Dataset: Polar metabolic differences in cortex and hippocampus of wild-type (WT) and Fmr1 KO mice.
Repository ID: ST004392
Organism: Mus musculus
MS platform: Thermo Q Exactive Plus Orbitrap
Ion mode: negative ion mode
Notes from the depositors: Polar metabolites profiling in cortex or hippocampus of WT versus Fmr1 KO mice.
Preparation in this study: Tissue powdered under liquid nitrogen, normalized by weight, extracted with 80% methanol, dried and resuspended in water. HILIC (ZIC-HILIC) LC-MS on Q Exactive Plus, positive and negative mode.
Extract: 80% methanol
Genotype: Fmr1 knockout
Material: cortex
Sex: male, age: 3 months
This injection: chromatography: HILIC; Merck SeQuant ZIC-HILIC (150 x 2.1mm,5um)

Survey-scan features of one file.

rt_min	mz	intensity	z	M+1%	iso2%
6.60	258.921	7.3e4	-	-	-
6.60	194.939	5.1e4	-	-	-
6.60	151.019	5.0e4	-	-	-
6.60	128.071	4.9e4	-	-	-
6.60	204.913	3.5e4	-	-	-
6.60	279.099	3.5e4	-	-	-
6.60	249.055	3.2e4	-	-	-
6.60	336.899	5.6e4	-	-	-
6.62	108.019	1.7e5	-	-	-
6.62	129.091	1.7e5	-	-	-
6.62	194.905	4.6e4	-	-	-
6.62	162.959	4.5e4	-	-	-
6.64	142.998	2.6e5	1	5	-
6.64	159.029	2.4e5	-	-	-
6.64	152.022	1.2e5	-	-	-
6.64	161.008	6.4e4	-	-	-
6.64	256.059	5.1e4	-	-	-
6.64	308.099	4.1e4	-	-	-
6.67	88.039	2.4e5	-	-	-
6.67	213.000	4.7e4	-	-	-
6.69	219.098	6.1e4	-	-	-
6.69	325.042	5.9e4	-	-	-
6.72	456.101	5.3e4	1	26	-
6.72	107.043	3.8e4	-	-	-
6.74	85.028	2.1e5	-	-	-
6.74	192.022	7.0e4	-	-	-
6.74	185.056	4.7e4	-	-	-
6.75	372.971	6.3e4	-	-	-
6.75	292.892	3.1e4	-	-	-
6.77	344.059	7.0e4	1	9	-
6.77	320.040	4.5e4	-	-	-
6.79	152.022	6.2e4	-	-	-
6.79	413.179	4.0e4	-	-	-
6.81	304.067	2.5e5	1	12	-
6.81	100.984	4.5e4	-	-	-
6.81	609.141	3.5e4	1	22	-
6.82	587.159	7.2e4	-	-	-
6.84	121.028	2.9e5	-	-	-
6.84	88.039	2.4e5	-	-	-
6.84	165.076	1.9e5	-	-	-
